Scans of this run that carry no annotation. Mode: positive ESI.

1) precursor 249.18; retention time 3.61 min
[
127.063 16
135.062 21
149.092 46
175.120 26
179.116 10
189.136 12
193.114 14
203.211 19
221.091 22
231.151 100
]

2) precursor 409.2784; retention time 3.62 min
[
292.213 9
293.199 25
308.240 5
309.309 10
349.251 5
351.359 5
363.338 5
373.279 7
391.332 58
392.303 100
]

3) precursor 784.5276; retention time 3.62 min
[
111.044 5
131.069 6
133.085 79
170.152 6
177.111 7
184.072 100
370.320 5
492.253 6
609.129 5
689.714 5
]

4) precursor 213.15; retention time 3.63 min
[
138.104 40
139.100 8
140.125 5
153.091 21
155.076 8
167.098 23
177.117 11
181.146 6
185.094 31
195.099 100
]

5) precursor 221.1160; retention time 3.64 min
[
99.043 15
137.059 6
149.059 11
165.054 12
175.111 5
179.106 3
193.085 4
193.121 12
203.106 7
221.116 100
]

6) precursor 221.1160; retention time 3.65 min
[
99.040 100
133.085 10
149.129 18
161.163 15
163.141 19
165.041 39
175.102 13
179.143 22
193.119 26
203.131 97
]

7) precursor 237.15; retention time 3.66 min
[
115.094 7
121.136 6
163.197 5
167.081 22
177.144 10
179.130 19
191.147 8
195.222 7
209.219 8
219.152 100
]

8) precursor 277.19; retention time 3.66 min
[
149.059 3
165.054 6
193.122 2
221.116 50
249.145 3
259.132 1
277.189 100
]

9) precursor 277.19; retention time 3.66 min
[
149.111 6
165.172 5
203.079 8
217.122 4
219.195 4
221.117 100
231.108 4
249.177 8
259.165 40
260.091 5
]

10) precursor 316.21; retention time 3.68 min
[
102.121 64
176.138 14
184.198 12
216.124 99
260.184 9
263.180 12
281.166 27
284.245 9
298.250 47
299.172 100
]

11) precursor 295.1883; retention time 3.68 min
[
123.163 15
137.097 10
149.126 28
159.112 10
179.081 10
221.162 13
237.171 10
249.185 10
259.180 18
277.184 100
]

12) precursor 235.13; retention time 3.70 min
[
113.059 70
135.080 9
149.059 13
167.070 19
175.111 7
179.069 14
189.127 17
217.085 23
217.121 44
235.132 100
]

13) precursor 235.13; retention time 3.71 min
[
113.034 41
149.122 4
167.036 25
175.129 6
177.113 8
179.064 7
189.204 10
193.136 5
207.067 5
217.097 100
]

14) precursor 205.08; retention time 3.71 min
[
95.085 10
109.103 14
121.146 10
135.115 28
149.022 100
159.071 14
161.159 16
163.140 70
177.104 52
187.121 90
]

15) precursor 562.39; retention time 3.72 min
[
171.142 50
187.109 100
376.232 73
376.891 3
392.245 4
544.353 3
545.287 13
553.798 4
]

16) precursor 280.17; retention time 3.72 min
[
137.096 16
138.099 16
149.022 87
150.026 100
150.062 14
220.166 12
224.123 11
262.179 14
262.226 13
263.232 14
]

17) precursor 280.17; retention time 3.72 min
[
89.044 11
145.019 26
149.115 12
150.076 14
151.026 7
205.148 36
206.062 100
207.074 6
262.245 29
263.174 29
]

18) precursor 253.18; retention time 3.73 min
[
123.092 11
175.120 7
177.079 8
183.045 7
193.100 11
195.118 20
207.103 9
217.211 17
221.098 9
235.143 100
]

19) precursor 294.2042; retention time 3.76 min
[
221.127 79
238.224 3
276.250 13
277.164 100
]

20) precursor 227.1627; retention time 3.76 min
[
95.085 46
109.100 61
121.100 42
123.080 61
153.090 50
167.106 51
169.085 40
180.137 49
209.153 46
227.160 100
]

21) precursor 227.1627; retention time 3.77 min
[
109.133 9
127.147 10
153.159 9
155.088 10
163.164 10
165.168 16
169.084 28
181.135 13
191.161 30
209.111 100
]

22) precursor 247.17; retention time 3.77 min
[
135.080 4
149.059 12
149.095 5
163.111 4
177.090 8
191.106 32
201.127 10
219.137 6
229.158 11
247.168 100
]

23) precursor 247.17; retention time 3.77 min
[
135.060 10
149.111 17
177.106 15
187.105 11
189.183 19
191.123 75
201.201 16
205.193 11
219.103 26
229.150 100
]

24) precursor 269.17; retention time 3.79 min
[
123.068 30
137.095 13
181.099 47
186.989 100
195.133 26
209.171 10
211.104 10
233.236 22
237.268 12
251.170 63
]

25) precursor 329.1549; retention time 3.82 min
[
123.038 12
137.076 26
181.091 14
183.062 29
195.095 18
197.109 61
253.007 12
255.142 100
269.187 19
311.219 11
]

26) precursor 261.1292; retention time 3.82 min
[
139.111 17
201.143 19
203.251 28
205.154 28
215.185 30
219.033 12
231.216 10
233.190 35
243.201 100
244.208 12
]

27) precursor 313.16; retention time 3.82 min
[
123.041 21
137.057 5
138.065 13
181.083 100
183.062 52
195.098 13
197.078 6
201.036 5
255.119 15
313.161 92
]

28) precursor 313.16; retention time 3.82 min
[
123.003 14
137.106 19
181.096 100
183.078 31
195.095 51
197.060 15
255.140 54
257.175 30
281.187 16
295.250 16
]

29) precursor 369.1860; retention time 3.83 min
[
137.056 16
177.138 20
181.109 23
197.114 33
235.185 26
237.140 51
287.182 39
295.176 73
309.224 100
351.263 21
]

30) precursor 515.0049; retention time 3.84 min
[
104.992 32
186.995 100
268.997 48
]

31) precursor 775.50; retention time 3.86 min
[
398.240 59
399.243 100
400.246 61
]

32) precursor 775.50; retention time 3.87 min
[
398.338 61
399.309 100
400.244 58
]

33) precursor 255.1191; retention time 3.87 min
[
123.044 60
137.096 43
138.060 11
173.066 5
181.127 100
187.010 9
195.153 18
197.208 12
209.121 7
237.177 40
]

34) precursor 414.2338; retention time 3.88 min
[
133.135 11
295.181 11
309.228 10
332.184 10
353.341 18
354.334 17
356.221 27
357.307 19
396.324 34
397.251 100
]

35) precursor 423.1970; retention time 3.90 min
[
293.221 30
335.272 26
341.192 85
349.117 33
363.251 100
365.202 26
377.221 38
378.366 36
391.278 24
405.291 59
]

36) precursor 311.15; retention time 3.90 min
[
123.041 62
137.057 21
179.067 18
181.083 100
193.083 21
237.109 58
251.124 36
251.161 22
253.104 22
253.140 24
]

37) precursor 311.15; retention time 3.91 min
[
123.046 39
179.175 27
181.067 74
193.122 26
195.077 22
223.130 28
237.174 60
251.096 100
253.126 37
293.195 69
]

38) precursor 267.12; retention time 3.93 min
[
123.058 14
136.051 16
153.087 20
179.063 28
193.059 29
197.114 60
209.049 50
221.140 18
249.105 100
267.121 32
]

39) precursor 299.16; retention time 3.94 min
[
123.097 21
167.211 39
211.186 18
217.104 82
225.114 48
239.209 31
253.213 28
267.263 35
271.163 20
281.139 100
]

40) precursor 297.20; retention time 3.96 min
[
151.072 7
165.088 14
181.083 4
195.098 79
196.096 2
213.108 2
227.124 85
265.176 3
279.230 2
297.202 100
]

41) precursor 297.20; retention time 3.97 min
[
165.098 3
179.142 4
181.103 4
195.063 18
196.105 8
223.092 3
227.110 100
237.243 3
265.150 4
279.227 18
]

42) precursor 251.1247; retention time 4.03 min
[
123.092 15
175.141 5
187.191 3
191.117 6
193.196 12
195.085 6
205.237 4
209.161 10
215.210 5
233.136 100
]

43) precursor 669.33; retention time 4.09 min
[
165.156 3
277.336 17
295.288 73
340.078 30
567.231 2
570.758 2
650.303 3
651.553 31
652.359 100
657.732 3
]

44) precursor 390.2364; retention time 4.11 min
[
223.075 6
306.190 100
307.150 14
362.244 4
372.212 6
373.186 4
]

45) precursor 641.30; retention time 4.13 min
[
193.147 3
267.259 56
339.953 20
525.423 2
535.946 2
575.515 4
623.083 12
624.216 100
632.999 7
]

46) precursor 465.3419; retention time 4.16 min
[
367.254 13
376.401 22
377.209 14
378.347 17
392.339 100
393.239 10
434.937 10
447.265 28
448.209 32
456.959 49
]

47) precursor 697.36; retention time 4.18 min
[
209.236 2
249.259 3
305.282 18
323.374 90
339.938 28
623.090 2
637.110 2
678.655 4
679.471 19
680.352 100
]

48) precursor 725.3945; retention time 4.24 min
[
167.209 2
333.304 33
340.012 27
351.342 100
637.525 2
681.025 2
705.894 2
706.965 13
708.439 71
716.543 4
]

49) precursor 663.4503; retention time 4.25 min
[
439.201 14
495.263 100
551.326 75
607.388 25
663.449 4
]

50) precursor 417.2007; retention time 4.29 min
[
311.223 10
319.181 11
329.311 13
343.274 13
357.134 15
361.266 14
373.310 10
399.311 65
400.348 100
408.746 26
]

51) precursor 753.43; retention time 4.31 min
[
340.034 16
376.370 7
377.349 9
379.360 100
654.901 7
716.033 6
735.187 12
736.422 71
744.571 6
745.640 8
]

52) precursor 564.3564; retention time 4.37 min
[
131.070 4
133.085 100
170.153 3
175.096 4
177.111 27
187.143 4
188.147 2
221.137 4
547.330 3
]

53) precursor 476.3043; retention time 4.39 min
[
100.111 86
101.115 14
133.085 4
376.258 79
377.261 100
]

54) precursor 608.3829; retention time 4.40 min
[
117.090 2
131.070 6
133.085 100
175.096 4
177.111 24
221.138 4
]

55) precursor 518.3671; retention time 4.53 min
[
142.146 12
143.116 100
387.160 3
501.330 10
509.941 5
]

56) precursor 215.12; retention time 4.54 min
[
74.107 39
97.042 100
99.097 31
123.156 47
138.180 25
155.130 31
156.138 29
187.160 23
197.087 50
198.195 15
]

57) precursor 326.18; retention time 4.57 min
[
89.086 4
133.076 19
177.102 4
221.128 34
308.155 4
309.158 100
309.880 3
]

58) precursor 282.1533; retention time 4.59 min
[
133.049 47
133.085 29
177.075 33
177.111 27
221.101 4
265.127 100
282.153 11
]

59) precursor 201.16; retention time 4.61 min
[
74.073 100
102.070 15
123.099 13
138.125 64
156.105 42
160.057 15
168.167 24
173.207 14
183.127 34
184.114 29
]

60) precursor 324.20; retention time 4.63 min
[
152.093 24
165.121 22
209.142 13
211.187 25
253.225 13
255.156 100
279.332 17
289.115 18
306.231 59
307.290 41
]

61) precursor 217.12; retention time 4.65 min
[
98.059 8
111.043 10
138.091 11
155.070 32
161.059 7
172.096 7
173.080 27
189.090 9
199.096 4
217.118 100
]

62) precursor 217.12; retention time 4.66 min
[
83.098 43
98.094 100
113.093 52
138.120 58
155.069 66
156.088 62
172.130 31
173.094 46
187.083 55
199.107 54
]

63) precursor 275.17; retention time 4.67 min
[
59.000 100
153.137 9
215.196 9
217.153 17
219.142 58
233.216 8
240.263 10
247.157 9
257.168 57
258.152 76
]

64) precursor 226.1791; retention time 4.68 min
[
95.085 6
121.101 5
163.148 29
173.132 8
180.174 50
181.158 16
198.185 21
208.169 60
209.153 7
226.179 100
]

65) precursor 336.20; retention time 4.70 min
[
115.035 17
123.165 44
169.182 13
251.149 12
252.116 12
291.206 52
300.224 14
301.246 21
318.238 100
319.199 66
]

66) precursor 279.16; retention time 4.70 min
[
149.028 19
203.242 2
205.054 100
219.200 3
221.189 7
233.190 3
237.171 3
261.297 28
]

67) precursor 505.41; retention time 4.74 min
[
130.143 100
376.243 38
433.171 5
462.219 3
475.208 16
476.204 9
488.210 7
]

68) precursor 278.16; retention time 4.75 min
[
93.938 20
219.073 24
221.117 52
222.119 100
228.927 24
251.719 24
]

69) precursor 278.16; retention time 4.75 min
[
115.137 8
204.205 18
215.102 100
218.175 11
220.261 9
222.171 31
243.128 27
250.304 8
260.251 82
261.291 36
]

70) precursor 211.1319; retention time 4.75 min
[
109.101 11
123.080 17
123.116 8
137.096 9
147.116 32
151.111 100
165.127 17
175.111 16
193.121 48
211.131 56
]

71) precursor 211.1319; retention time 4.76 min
[
109.033 3
137.155 3
147.098 39
149.117 3
151.099 11
153.065 8
165.164 16
169.093 9
175.085 14
193.082 100
]

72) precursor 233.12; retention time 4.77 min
[
121.028 4
149.059 85
177.090 2
187.111 2
205.122 100
215.106 2
233.117 39
]

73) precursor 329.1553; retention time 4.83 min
[
123.075 15
137.045 32
181.107 16
183.068 27
195.114 20
197.058 38
250.964 12
253.020 18
255.117 100
311.271 17
]

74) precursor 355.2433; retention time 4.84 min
[
165.114 6
195.085 56
209.145 4
241.159 100
277.221 14
285.145 79
309.151 5
323.222 2
337.315 3
]

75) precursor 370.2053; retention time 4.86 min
[
89.063 9
133.067 8
177.088 19
221.134 6
265.139 21
352.394 8
353.206 100
]

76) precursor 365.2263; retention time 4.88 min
[
277.204 10
291.281 9
293.357 9
295.307 13
305.310 18
307.293 15
320.245 94
329.389 9
347.261 100
348.339 25
]

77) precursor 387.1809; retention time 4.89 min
[
105.069 100
123.041 3
137.057 2
181.083 8
183.062 11
195.099 12
253.140 2
255.119 16
313.161 10
331.129 11
]

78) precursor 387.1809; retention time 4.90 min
[
105.052 100
127.013 16
181.098 13
183.063 16
195.079 26
255.106 39
263.095 13
281.081 46
313.091 35
331.124 43
]

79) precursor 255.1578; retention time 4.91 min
[
109.101 5
137.096 4
139.075 5
149.132 4
151.147 6
191.142 4
193.158 5
195.137 100
237.147 4
255.155 14
]

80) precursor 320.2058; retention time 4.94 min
[
113.063 25
123.156 14
139.054 13
185.140 29
227.015 10
235.188 15
245.213 10
285.162 43
302.204 43
303.155 100
]

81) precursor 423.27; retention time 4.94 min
[
377.262 21
378.264 100
]

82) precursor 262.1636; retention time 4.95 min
[
95.085 11
96.972 11
149.059 23
155.009 10
156.185 11
202.121 57
204.101 38
216.147 27
230.117 100
244.142 31
]

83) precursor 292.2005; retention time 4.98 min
[
131.078 20
169.176 12
209.100 89
210.141 38
221.177 19
222.088 16
247.208 13
257.174 13
274.196 72
275.146 100
]

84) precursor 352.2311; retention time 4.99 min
[
97.109 31
99.023 24
101.138 25
113.041 62
123.126 19
170.942 14
255.145 23
289.098 100
334.253 83
335.284 30
]

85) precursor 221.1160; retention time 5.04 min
[
99.043 26
139.072 5
151.072 4
165.054 25
175.111 6
179.106 15
193.085 4
193.121 8
203.106 12
221.117 100
]

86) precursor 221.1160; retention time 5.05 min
[
99.032 100
123.142 7
151.052 8
161.169 14
163.061 16
165.060 65
175.197 15
179.112 17
193.134 13
203.131 95
]

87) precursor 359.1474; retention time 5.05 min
[
91.054 89
105.033 8
123.041 7
137.057 3
197.078 4
211.093 3
271.113 4
275.176 3
302.185 100
303.188 64
]

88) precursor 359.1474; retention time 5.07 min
[
91.087 26
127.010 33
145.074 16
249.078 28
251.093 100
267.076 47
271.206 14
302.191 79
303.204 83
341.153 44
]

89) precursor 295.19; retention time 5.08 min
[
123.041 28
137.060 21
159.093 29
177.227 24
179.086 26
222.159 20
237.167 24
277.161 100
278.093 31
295.192 23
]

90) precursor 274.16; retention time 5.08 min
[
101.059 16
111.043 13
111.080 27
113.059 41
193.121 63
211.132 52
218.128 37
221.116 63
239.127 100
257.138 26
]

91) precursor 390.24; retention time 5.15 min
[
223.157 4
306.190 100
307.204 16
362.237 5
372.275 4
373.202 3
]

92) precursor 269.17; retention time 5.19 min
[
123.108 5
181.146 7
189.220 6
195.239 6
205.192 15
207.193 5
209.193 12
223.174 13
233.209 34
251.209 100
]

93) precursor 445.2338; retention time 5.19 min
[
137.057 10
181.083 29
183.062 14
195.098 45
239.124 18
253.140 44
311.182 13
313.161 26
371.203 36
445.238 100
]

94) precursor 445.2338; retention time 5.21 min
[
137.025 18
181.063 31
195.053 73
239.111 15
253.138 64
255.087 17
311.202 34
313.146 39
371.185 100
385.246 23
]

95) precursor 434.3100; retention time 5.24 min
[
337.761 7
353.306 7
371.255 8
376.302 100
381.847 7
388.230 8
389.293 13
416.459 33
417.328 18
425.656 9
]

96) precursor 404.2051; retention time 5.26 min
[
123.143 4
251.056 4
253.205 5
256.160 6
330.315 8
341.236 22
359.147 100
369.182 8
386.276 14
387.193 61
]

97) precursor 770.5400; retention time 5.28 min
[
377.418 13
395.433 17
398.256 11
502.403 12
563.346 10
629.551 17
709.498 12
736.527 12
752.397 37
753.469 100
]

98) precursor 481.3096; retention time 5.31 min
[
123.159 14
157.107 30
369.171 63
387.185 73
393.331 14
405.161 100
421.333 16
423.339 53
463.318 62
464.294 66
]

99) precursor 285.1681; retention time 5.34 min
[
137.059 22
151.075 35
151.148 30
163.074 21
183.064 30
197.080 26
221.153 28
239.163 100
249.146 22
267.157 45
]

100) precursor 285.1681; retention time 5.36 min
[
167.025 8
183.039 7
197.032 7
221.153 9
225.148 7
229.086 6
239.159 44
249.115 9
267.112 100
268.302 11
]

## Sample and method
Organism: Homo sapiens
MS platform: LTQ Orbitrap Velos
Sample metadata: material: primary human microvascular endothelial cells; extract: MPLEx chloroform phase (lipids); time: 0 h; treatment: icMERS-CoV infection; method: lipidomics, positive mode, HSS T3 column, LTQ Orbitrap Velos
Data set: Primary human microvascular endothelial cells lipidome response to an icMERS (GNPS)
